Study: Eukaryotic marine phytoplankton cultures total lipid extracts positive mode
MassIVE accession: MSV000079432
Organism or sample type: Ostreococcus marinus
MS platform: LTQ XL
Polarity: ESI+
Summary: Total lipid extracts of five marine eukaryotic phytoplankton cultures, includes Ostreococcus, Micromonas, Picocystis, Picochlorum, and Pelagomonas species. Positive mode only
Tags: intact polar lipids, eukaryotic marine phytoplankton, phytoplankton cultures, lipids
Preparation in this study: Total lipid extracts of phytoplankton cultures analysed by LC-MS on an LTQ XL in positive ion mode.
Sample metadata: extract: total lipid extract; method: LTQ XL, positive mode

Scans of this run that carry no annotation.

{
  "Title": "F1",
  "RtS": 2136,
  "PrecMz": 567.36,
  "mz": [159.032, 161.071, 171.141, 173.080, 174.966, 185.083, 187.135, 199.022, 213.106, 217.178, 227.231, 245.117, 263.146, 269.221, 307.220, 309.307, 319.317, 337.257],
  "rel_int": [84, 85, 250, 93, 110, 118, 80, 96, 131, 74, 98, 70, 313, 68, 93, 743, 262, 999]
}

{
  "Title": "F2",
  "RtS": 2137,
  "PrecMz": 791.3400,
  "mz": [305.195, 333.149, 591.343, 592.384, 727.304, 728.379, 729.448],
  "rel_int": [73, 114, 999, 30, 42, 240, 204]
}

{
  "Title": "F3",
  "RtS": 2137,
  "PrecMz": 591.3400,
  "mz": [161.131, 171.044, 173.050, 175.030, 185.072, 199.018, 201.176, 203.221, 211.174, 213.170, 241.093, 259.206, 269.196, 305.233, 306.170, 315.170, 333.209, 361.309],
  "rel_int": [34, 32, 61, 29, 59, 40, 28, 30, 33, 97, 191, 48, 31, 711, 29, 53, 999, 35]
}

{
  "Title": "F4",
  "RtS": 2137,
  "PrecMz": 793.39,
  "mz": [305.185, 306.241, 333.180, 334.273, 335.275, 591.375, 592.415, 593.428, 730.350, 731.403],
  "rel_int": [46, 21, 112, 38, 92, 391, 618, 999, 89, 48]
}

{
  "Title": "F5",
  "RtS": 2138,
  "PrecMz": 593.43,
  "mz": [161.076, 173.100, 185.170, 199.080, 215.042, 239.135, 241.145, 242.005, 243.146, 269.831, 289.167, 305.222, 306.224, 307.187, 308.943, 333.291, 334.329, 335.299],
  "rel_int": [46, 93, 76, 49, 43, 47, 118, 45, 87, 49, 41, 267, 244, 118, 43, 571, 377, 999]
}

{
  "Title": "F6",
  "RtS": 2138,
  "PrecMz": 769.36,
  "mz": [567.383, 568.409, 569.404, 704.343, 706.382],
  "rel_int": [303, 999, 870, 26, 55]
}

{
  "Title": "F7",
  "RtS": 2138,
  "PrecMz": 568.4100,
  "mz": [159.132, 160.987, 163.073, 171.067, 173.128, 175.082, 189.118, 213.016, 263.121, 264.323, 309.214, 310.312, 311.377, 319.327, 320.341, 337.280, 338.356, 339.230],
  "rel_int": [158, 193, 162, 179, 159, 137, 162, 169, 227, 140, 966, 466, 134, 253, 132, 999, 470, 217]
}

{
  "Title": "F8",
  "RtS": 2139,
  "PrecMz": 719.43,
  "mz": [200.977, 517.449, 518.622, 519.386, 520.362],
  "rel_int": [78, 32, 147, 999, 135]
}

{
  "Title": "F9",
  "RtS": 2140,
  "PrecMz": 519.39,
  "mz": [144.973, 147.124, 159.072, 161.094, 171.067, 175.192, 177.129, 179.070, 189.183, 203.169, 211.166, 217.171, 235.170, 285.238, 286.234, 291.200, 313.333, 427.474],
  "rel_int": [52, 152, 53, 191, 60, 129, 74, 58, 95, 52, 549, 387, 249, 999, 135, 231, 141, 52]
}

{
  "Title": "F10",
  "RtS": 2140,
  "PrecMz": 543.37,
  "mz": [157.156, 159.055, 161.051, 169.090, 171.146, 173.140, 181.052, 183.151, 185.084, 187.154, 199.111, 211.110, 213.141, 221.156, 239.147, 285.190, 313.319, 314.292],
  "rel_int": [45, 48, 67, 45, 122, 56, 56, 42, 102, 43, 54, 50, 166, 40, 65, 755, 999, 82]
}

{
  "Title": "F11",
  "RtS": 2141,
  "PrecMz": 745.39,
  "mz": [200.998, 285.197, 313.334, 543.434, 544.415, 545.376, 714.492],
  "rel_int": [37, 33, 29, 999, 700, 286, 40]
}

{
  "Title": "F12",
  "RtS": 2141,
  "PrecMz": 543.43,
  "mz": [155.150, 157.059, 159.052, 160.160, 161.084, 170.122, 171.094, 173.180, 186.123, 213.204, 227.024, 239.190, 241.306, 285.181, 286.244, 287.183, 313.280, 314.342],
  "rel_int": [63, 107, 82, 65, 68, 59, 168, 68, 52, 122, 92, 107, 55, 872, 231, 55, 999, 530]
}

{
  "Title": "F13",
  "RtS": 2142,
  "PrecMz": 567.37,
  "mz": [161.195, 163.082, 171.150, 175.051, 185.089, 187.058, 209.059, 213.122, 227.160, 231.069, 241.213, 243.209, 263.102, 287.202, 305.358, 309.253, 319.268, 337.231],
  "rel_int": [113, 123, 153, 116, 138, 86, 82, 143, 120, 110, 94, 89, 215, 96, 86, 835, 327, 999]
}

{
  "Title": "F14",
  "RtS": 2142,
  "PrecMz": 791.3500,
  "mz": [241.138, 305.193, 333.207, 591.336, 727.310, 728.357, 729.378],
  "rel_int": [25, 45, 129, 999, 42, 221, 143]
}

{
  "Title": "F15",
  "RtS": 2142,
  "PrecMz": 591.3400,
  "mz": [161.071, 171.159, 173.120, 185.138, 187.195, 199.101, 201.142, 203.110, 210.913, 213.219, 227.047, 237.091, 241.195, 259.224, 269.248, 305.269, 307.146, 333.168],
  "rel_int": [55, 67, 60, 53, 40, 34, 29, 45, 26, 39, 31, 24, 219, 35, 51, 561, 42, 999]
}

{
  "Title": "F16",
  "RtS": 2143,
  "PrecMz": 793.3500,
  "mz": [241.117, 305.234, 306.276, 333.204, 334.174, 335.291, 591.406, 592.391, 593.506, 729.675, 730.443, 731.471],
  "rel_int": [24, 49, 24, 110, 56, 103, 613, 720, 999, 38, 99, 50]
}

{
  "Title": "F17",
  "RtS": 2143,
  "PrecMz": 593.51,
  "mz": [170.982, 173.101, 185.136, 187.078, 213.089, 229.247, 241.108, 242.246, 243.113, 269.201, 305.178, 306.089, 307.240, 308.378, 317.350, 333.201, 334.292, 335.314],
  "rel_int": [62, 44, 53, 64, 61, 40, 122, 56, 122, 44, 215, 181, 100, 38, 46, 480, 477, 999]
}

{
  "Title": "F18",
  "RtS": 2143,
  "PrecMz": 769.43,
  "mz": [309.199, 567.416, 568.401, 569.388, 570.457, 706.420],
  "rel_int": [20, 293, 999, 702, 22, 47]
}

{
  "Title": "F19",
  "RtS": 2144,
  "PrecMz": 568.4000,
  "mz": [159.156, 161.128, 173.095, 185.128, 187.123, 189.152, 199.119, 263.269, 309.253, 310.307, 311.224, 317.147, 319.179, 320.326, 335.282, 337.253, 338.322, 339.236],
  "rel_int": [127, 187, 156, 151, 128, 182, 151, 232, 932, 513, 206, 152, 340, 182, 143, 999, 549, 286]
}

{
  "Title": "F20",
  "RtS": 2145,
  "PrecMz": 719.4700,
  "mz": [200.969, 517.422, 518.517, 519.436, 520.400],
  "rel_int": [71, 39, 170, 999, 155]
}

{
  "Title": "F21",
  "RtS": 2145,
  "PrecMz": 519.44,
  "mz": [147.065, 148.998, 159.105, 161.188, 175.152, 179.023, 189.184, 211.167, 212.236, 217.196, 235.097, 272.321, 285.238, 286.281, 289.138, 291.309, 313.191, 445.413],
  "rel_int": [92, 100, 64, 161, 152, 63, 152, 447, 77, 431, 488, 59, 999, 244, 69, 201, 130, 65]
}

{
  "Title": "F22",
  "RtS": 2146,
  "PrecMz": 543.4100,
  "mz": [157.053, 159.073, 161.061, 171.067, 180.972, 185.125, 187.166, 211.038, 213.133, 227.112, 231.081, 239.147, 251.137, 283.209, 285.241, 313.208, 314.265, 367.362],
  "rel_int": [85, 59, 59, 106, 74, 117, 90, 38, 109, 74, 45, 73, 61, 43, 834, 999, 42, 40]
}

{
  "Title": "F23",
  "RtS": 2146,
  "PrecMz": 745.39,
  "mz": [200.974, 285.183, 313.193, 433.301, 543.400, 544.420, 545.388, 714.505],
  "rel_int": [43, 38, 25, 21, 999, 922, 328, 32]
}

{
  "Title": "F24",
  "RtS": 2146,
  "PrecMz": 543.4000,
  "mz": [157.124, 158.997, 161.196, 165.050, 169.082, 171.123, 173.148, 183.144, 185.017, 211.033, 213.106, 227.144, 231.014, 239.053, 285.184, 286.241, 313.192, 314.251],
  "rel_int": [91, 60, 71, 56, 66, 144, 59, 70, 86, 61, 108, 50, 46, 72, 911, 181, 999, 290]
}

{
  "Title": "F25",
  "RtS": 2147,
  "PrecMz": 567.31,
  "mz": [158.983, 165.027, 171.100, 177.049, 185.084, 187.159, 209.039, 213.096, 227.223, 231.080, 241.189, 245.166, 263.145, 307.291, 309.226, 319.300, 337.214, 457.508],
  "rel_int": [119, 79, 187, 109, 98, 97, 76, 145, 82, 104, 103, 140, 310, 110, 831, 254, 999, 87]
}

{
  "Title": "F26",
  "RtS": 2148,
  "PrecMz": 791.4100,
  "mz": [241.177, 305.227, 333.215, 591.352, 592.379, 727.461, 728.402, 729.429],
  "rel_int": [20, 43, 134, 999, 46, 34, 215, 124]
}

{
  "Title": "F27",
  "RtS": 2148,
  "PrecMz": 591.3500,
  "mz": [161.059, 171.139, 173.106, 185.172, 199.153, 213.122, 215.190, 225.123, 239.164, 241.168, 243.290, 259.111, 269.191, 305.266, 306.231, 307.306, 315.273, 333.269],
  "rel_int": [42, 68, 50, 43, 39, 47, 36, 31, 30, 177, 44, 31, 31, 350, 42, 54, 25, 999]
}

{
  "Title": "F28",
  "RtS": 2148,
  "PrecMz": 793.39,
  "mz": [241.177, 305.161, 333.309, 334.260, 335.338, 453.196, 591.363, 592.398, 593.422, 729.565, 730.382, 731.487],
  "rel_int": [34, 49, 128, 60, 97, 24, 521, 908, 999, 23, 83, 54]
}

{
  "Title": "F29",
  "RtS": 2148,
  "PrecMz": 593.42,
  "mz": [161.064, 171.143, 173.110, 185.022, 199.119, 215.186, 241.198, 242.137, 243.100, 260.274, 305.145, 306.172, 307.219, 315.223, 317.236, 333.207, 334.203, 335.223],
  "rel_int": [78, 49, 80, 44, 41, 30, 129, 73, 75, 30, 152, 173, 99, 35, 55, 536, 443, 999]
}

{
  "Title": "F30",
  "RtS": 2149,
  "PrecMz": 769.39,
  "mz": [567.365, 568.386, 569.407, 706.512],
  "rel_int": [304, 999, 570, 31]
}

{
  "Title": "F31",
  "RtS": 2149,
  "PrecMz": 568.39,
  "mz": [157.018, 171.126, 175.048, 185.053, 199.130, 213.173, 217.174, 241.229, 245.260, 263.260, 264.248, 309.298, 310.333, 319.308, 320.331, 337.276, 338.278, 339.280],
  "rel_int": [120, 139, 145, 107, 121, 237, 131, 127, 105, 280, 127, 775, 456, 315, 156, 999, 494, 172]
}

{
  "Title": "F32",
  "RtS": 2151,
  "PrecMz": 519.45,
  "mz": [143.130, 145.032, 147.067, 158.995, 161.138, 175.133, 189.142, 192.837, 211.082, 217.148, 221.097, 233.131, 235.267, 285.182, 286.270, 291.327, 313.379, 333.334],
  "rel_int": [64, 69, 127, 77, 135, 197, 100, 91, 393, 466, 73, 82, 306, 999, 291, 290, 178, 77]
}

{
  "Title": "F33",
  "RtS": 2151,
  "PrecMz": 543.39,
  "mz": [157.027, 158.991, 169.067, 171.076, 173.055, 185.055, 187.127, 199.123, 209.141, 211.150, 213.129, 227.118, 239.173, 241.254, 285.268, 286.204, 313.334, 314.199],
  "rel_int": [64, 123, 73, 80, 55, 75, 56, 49, 50, 50, 133, 58, 74, 77, 882, 69, 999, 73]
}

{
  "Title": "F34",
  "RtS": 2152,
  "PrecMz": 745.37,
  "mz": [201.070, 285.213, 313.383, 543.448, 544.403, 545.457],
  "rel_int": [27, 34, 23, 999, 409, 125]
}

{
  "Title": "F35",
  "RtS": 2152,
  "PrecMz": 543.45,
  "mz": [157.026, 159.007, 161.033, 171.157, 173.131, 185.094, 187.150, 199.047, 213.148, 227.135, 239.281, 241.155, 283.235, 285.206, 286.209, 287.134, 313.249, 314.304],
  "rel_int": [80, 50, 52, 51, 54, 81, 40, 43, 108, 47, 58, 47, 43, 935, 101, 43, 999, 165]
}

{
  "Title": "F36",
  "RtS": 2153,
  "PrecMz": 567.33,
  "mz": [160.929, 171.021, 173.036, 177.204, 185.125, 187.070, 199.148, 213.220, 221.129, 241.100, 244.963, 263.234, 305.264, 307.169, 309.324, 319.320, 335.251, 337.271],
  "rel_int": [137, 115, 69, 73, 69, 127, 78, 114, 69, 71, 135, 207, 123, 166, 716, 325, 104, 999]
}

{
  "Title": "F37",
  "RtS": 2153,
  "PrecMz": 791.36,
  "mz": [241.112, 305.203, 333.204, 591.332, 592.460, 727.541, 728.413, 729.339],
  "rel_int": [20, 31, 137, 999, 46, 49, 206, 107]
}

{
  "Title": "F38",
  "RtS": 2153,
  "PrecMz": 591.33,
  "mz": [161.151, 171.055, 173.097, 175.059, 185.124, 187.029, 198.909, 201.047, 213.025, 241.187, 243.212, 259.196, 305.193, 307.321, 333.236, 481.452],
  "rel_int": [26, 70, 32, 24, 26, 34, 28, 51, 26, 151, 23, 23, 322, 46, 999, 20]
}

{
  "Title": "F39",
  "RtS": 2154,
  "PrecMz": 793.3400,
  "mz": [241.138, 305.327, 333.248, 334.223, 335.327, 591.357, 592.373, 593.415, 730.451, 731.453],
  "rel_int": [46, 48, 200, 107, 93, 595, 999, 943, 63, 49]
}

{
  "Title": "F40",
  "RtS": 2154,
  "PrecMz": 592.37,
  "mz": [161.000, 170.998, 173.083, 185.085, 186.869, 199.022, 201.100, 213.113, 241.133, 242.206, 259.282, 269.234, 305.204, 306.232, 307.302, 315.270, 333.207, 334.256],
  "rel_int": [57, 46, 55, 56, 30, 41, 31, 37, 144, 28, 33, 36, 208, 33, 43, 38, 999, 168]
}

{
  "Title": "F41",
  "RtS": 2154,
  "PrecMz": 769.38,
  "mz": [567.327, 568.390, 569.467, 706.434],
  "rel_int": [344, 999, 518, 26]
}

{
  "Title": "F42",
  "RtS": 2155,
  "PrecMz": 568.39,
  "mz": [159.153, 171.106, 173.178, 175.149, 185.085, 187.117, 189.113, 213.087, 217.167, 241.089, 245.256, 263.097, 285.129, 309.168, 310.237, 319.258, 337.267, 338.331],
  "rel_int": [152, 294, 227, 190, 225, 187, 179, 218, 157, 182, 158, 355, 152, 791, 469, 450, 999, 909]
}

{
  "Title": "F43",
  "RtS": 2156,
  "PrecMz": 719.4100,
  "mz": [201.019, 517.484, 518.610, 519.438, 520.504],
  "rel_int": [93, 75, 305, 999, 117]
}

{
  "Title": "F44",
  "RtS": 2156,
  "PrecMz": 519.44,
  "mz": [161.137, 171.068, 175.051, 189.236, 193.053, 211.080, 215.206, 216.148, 217.199, 235.152, 255.313, 273.190, 285.139, 286.165, 290.357, 291.165, 313.348, 445.368],
  "rel_int": [98, 69, 199, 155, 77, 541, 100, 58, 373, 277, 72, 63, 999, 210, 68, 186, 123, 76]
}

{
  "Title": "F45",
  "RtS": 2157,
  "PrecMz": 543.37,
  "mz": [157.138, 159.017, 161.140, 165.078, 171.087, 183.057, 185.086, 187.122, 199.065, 213.117, 227.203, 231.131, 239.078, 251.132, 283.186, 285.279, 311.245, 313.212],
  "rel_int": [58, 60, 43, 45, 94, 37, 102, 31, 50, 87, 47, 42, 63, 28, 29, 999, 34, 944]
}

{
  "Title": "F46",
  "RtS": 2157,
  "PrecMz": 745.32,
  "mz": [200.982, 285.231, 313.234, 543.393, 544.381, 545.339],
  "rel_int": [30, 38, 21, 999, 390, 124]
}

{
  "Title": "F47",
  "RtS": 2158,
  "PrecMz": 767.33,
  "mz": [565.338, 566.339, 567.408, 703.388, 704.407, 705.467],
  "rel_int": [21, 101, 999, 28, 136, 40]
}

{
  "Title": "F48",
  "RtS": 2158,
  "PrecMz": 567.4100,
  "mz": [158.962, 171.021, 172.994, 181.025, 185.118, 187.062, 199.083, 213.086, 227.211, 235.142, 245.070, 249.181, 263.255, 307.283, 308.754, 309.366, 319.316, 337.276],
  "rel_int": [109, 103, 99, 154, 225, 95, 140, 194, 160, 90, 98, 98, 323, 163, 239, 764, 375, 999]
}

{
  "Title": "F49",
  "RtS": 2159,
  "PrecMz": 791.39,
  "mz": [241.192, 305.144, 333.283, 591.374, 592.442, 727.534, 728.423, 729.428],
  "rel_int": [20, 29, 146, 999, 45, 54, 193, 96]
}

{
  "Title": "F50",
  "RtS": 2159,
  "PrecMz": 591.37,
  "mz": [161.091, 171.156, 173.025, 185.100, 187.081, 197.211, 199.112, 203.168, 213.183, 241.114, 243.168, 259.126, 279.137, 305.161, 307.286, 315.181, 332.268, 333.223],
  "rel_int": [29, 70, 35, 76, 35, 24, 35, 42, 62, 146, 22, 26, 27, 234, 37, 26, 29, 999]
}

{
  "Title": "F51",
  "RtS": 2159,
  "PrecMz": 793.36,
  "mz": [241.137, 333.195, 334.208, 335.307, 591.373, 592.397, 593.441, 728.373, 730.425, 731.469],
  "rel_int": [22, 110, 87, 72, 410, 999, 754, 22, 57, 32]
}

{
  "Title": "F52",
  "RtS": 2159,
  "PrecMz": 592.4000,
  "mz": [161.184, 170.963, 173.123, 175.133, 185.129, 199.056, 211.262, 241.222, 242.180, 259.154, 269.196, 305.230, 306.208, 307.367, 315.324, 333.190, 334.182, 335.257],
  "rel_int": [38, 55, 67, 44, 54, 54, 50, 201, 76, 82, 52, 162, 106, 36, 48, 999, 505, 218]
}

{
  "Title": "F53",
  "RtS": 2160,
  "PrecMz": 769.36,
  "mz": [567.428, 568.413, 569.386],
  "rel_int": [322, 999, 468]
}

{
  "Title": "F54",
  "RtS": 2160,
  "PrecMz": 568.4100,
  "mz": [161.023, 171.107, 175.114, 176.973, 181.048, 185.099, 187.138, 199.164, 213.055, 214.170, 263.122, 309.237, 310.164, 319.326, 320.221, 337.246, 338.314, 339.366],
  "rel_int": [262, 241, 251, 191, 144, 237, 192, 142, 201, 146, 336, 941, 514, 392, 157, 999, 629, 286]
}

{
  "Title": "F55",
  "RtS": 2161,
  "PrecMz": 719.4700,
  "mz": [200.983, 517.496, 518.609, 519.444, 520.494],
  "rel_int": [95, 103, 388, 999, 169]
}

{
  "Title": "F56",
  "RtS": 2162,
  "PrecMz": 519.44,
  "mz": [147.013, 149.026, 161.157, 175.072, 185.102, 189.178, 211.036, 212.081, 213.165, 215.251, 217.155, 228.989, 235.201, 285.203, 286.284, 291.310, 313.261, 314.349],
  "rel_int": [124, 71, 88, 95, 66, 186, 301, 67, 69, 131, 355, 74, 259, 999, 424, 277, 215, 138]
}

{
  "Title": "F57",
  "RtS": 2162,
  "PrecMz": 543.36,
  "mz": [159.065, 161.024, 171.159, 173.086, 185.160, 186.989, 195.175, 199.150, 209.097, 213.159, 227.052, 239.169, 241.016, 283.159, 285.188, 311.245, 313.292, 314.326],
  "rel_int": [49, 37, 93, 37, 77, 48, 46, 38, 39, 113, 41, 53, 45, 43, 999, 38, 858, 39]
}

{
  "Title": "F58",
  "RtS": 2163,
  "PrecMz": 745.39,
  "mz": [201.061, 285.235, 286.256, 313.266, 543.432, 544.406, 545.365, 714.430],
  "rel_int": [36, 54, 24, 23, 999, 977, 313, 39]
}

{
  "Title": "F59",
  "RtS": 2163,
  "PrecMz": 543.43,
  "mz": [157.081, 158.956, 161.114, 165.129, 171.047, 173.131, 185.083, 199.094, 213.095, 227.151, 239.158, 241.213, 283.246, 285.180, 286.170, 287.191, 313.184, 314.241],
  "rel_int": [41, 37, 56, 32, 81, 42, 67, 41, 84, 38, 83, 55, 39, 999, 122, 39, 785, 122]
}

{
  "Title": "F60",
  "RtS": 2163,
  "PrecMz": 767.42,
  "mz": [309.176, 565.490, 566.603, 567.365, 703.506, 704.403, 705.407],
  "rel_int": [23, 37, 199, 999, 33, 135, 50]
}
